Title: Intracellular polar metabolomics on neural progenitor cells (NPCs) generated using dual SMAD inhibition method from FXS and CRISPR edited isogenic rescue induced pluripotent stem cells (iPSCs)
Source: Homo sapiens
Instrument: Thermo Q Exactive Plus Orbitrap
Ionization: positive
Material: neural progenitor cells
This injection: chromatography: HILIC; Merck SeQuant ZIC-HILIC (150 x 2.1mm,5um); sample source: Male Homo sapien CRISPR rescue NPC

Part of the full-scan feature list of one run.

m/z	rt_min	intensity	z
95.061	0.22	8.7e5	-
125.071	0.41	2.5e6	-
88.076	0.53	4.4e6	-
126.055	0.70	2.1e6	-
130.159	0.82	1.2e7	1
125.071	0.91	2.5e6	-
73.077	0.91	7.7e5	-
88.076	0.94	4.3e6	-
125.071	1.18	2.5e6	-
126.055	1.18	2.2e6	-
125.071	1.30	2.4e6	-
125.071	1.44	2.4e6	-
88.076	1.49	4.5e6	-
90.092	1.54	1.2e6	-
237.196	1.54	1.0e6	-
125.071	1.56	2.4e6	-
126.055	1.56	2.2e6	-
95.061	1.56	8.4e5	-
224.128	1.56	7.9e5	-
98.072	1.56	7.4e5	-
140.118	1.61	7.2e5	-
339.289	1.78	1.8e6	1
504.323	1.80	1.2e6	1
627.534	1.80	1.2e6	1
788.544	1.80	1.1e6	1
812.543	1.80	1.0e6	1
814.558	1.80	7.8e5	1
840.573	1.80	7.0e5	1
904.589	1.80	6.2e5	1
766.537	1.83	1.9e6	1
768.552	1.83	1.6e6	1
790.558	1.83	9.2e5	1
680.480	1.83	8.5e5	1
752.557	1.83	7.3e5	1
762.527	1.83	7.2e5	1
663.453	1.85	2.0e6	1
430.380	1.85	1.2e6	1
750.542	1.85	9.1e5	1
936.652	1.85	8.8e5	2
892.626	1.85	8.6e5	2
958.666	1.85	8.2e5	2
870.613	1.85	7.9e5	2
914.639	1.85	7.4e5	2
724.527	1.85	7.1e5	1
810.599	1.88	5.2e6	1
808.584	1.88	3.9e6	1
812.614	1.88	3.1e6	1
744.553	1.88	1.3e6	1
836.615	1.88	1.0e6	1
780.552	1.88	8.5e5	1
834.599	1.88	6.4e5	1
760.584	1.90	3.3e7	1
758.568	1.90	2.1e7	1
786.599	1.90	1.8e7	1
784.584	1.90	8.0e6	1
782.568	1.90	3.9e6	1
756.553	1.90	3.0e6	1
84.509	1.90	1.6e6	-
84.285	1.90	1.1e6	-
746.604	1.90	9.6e5	-
838.630	1.90	9.1e5	1
87.400	1.90	8.7e5	-
84.620	1.90	7.1e5	-
732.553	1.92	2.0e7	1
730.537	1.92	5.4e6	1
706.537	1.92	2.6e6	1
704.522	1.92	1.7e6	1
184.073	1.92	1.3e6	-
81.394	1.92	1.0e6	-
393.285	1.95	4.4e6	1
376.259	1.95	2.9e6	1
444.331	1.95	8.8e5	1
400.305	1.95	8.6e5	1
415.211	1.97	9.9e5	1
356.279	1.97	8.2e5	1
387.180	1.99	2.2e7	1
404.206	1.99	7.4e6	1
432.237	1.99	3.6e6	1
105.070	1.99	3.5e6	1
267.122	1.99	1.9e6	1
121.065	1.99	1.5e6	-
119.049	1.99	9.2e5	-
118.065	1.99	7.1e5	-
243.182	2.02	1.0e6	2
123.080	2.02	7.3e5	-
91.055	2.02	6.4e5	-
87.044	2.04	1.3e6	-
283.117	2.04	9.8e5	1
316.211	2.04	8.3e5	-
703.574	2.07	5.4e6	1
328.232	2.07	1.1e6	-
520.508	2.07	8.8e5	1
177.112	2.07	7.7e5	-
254.159	2.07	7.0e5	-
597.363	2.07	6.7e5	-
240.180	2.09	1.9e8	1
284.206	2.09	7.0e7	1
223.154	2.09	5.2e7	1
147.101	2.09	7.2e6	1
267.180	2.09	4.7e6	1
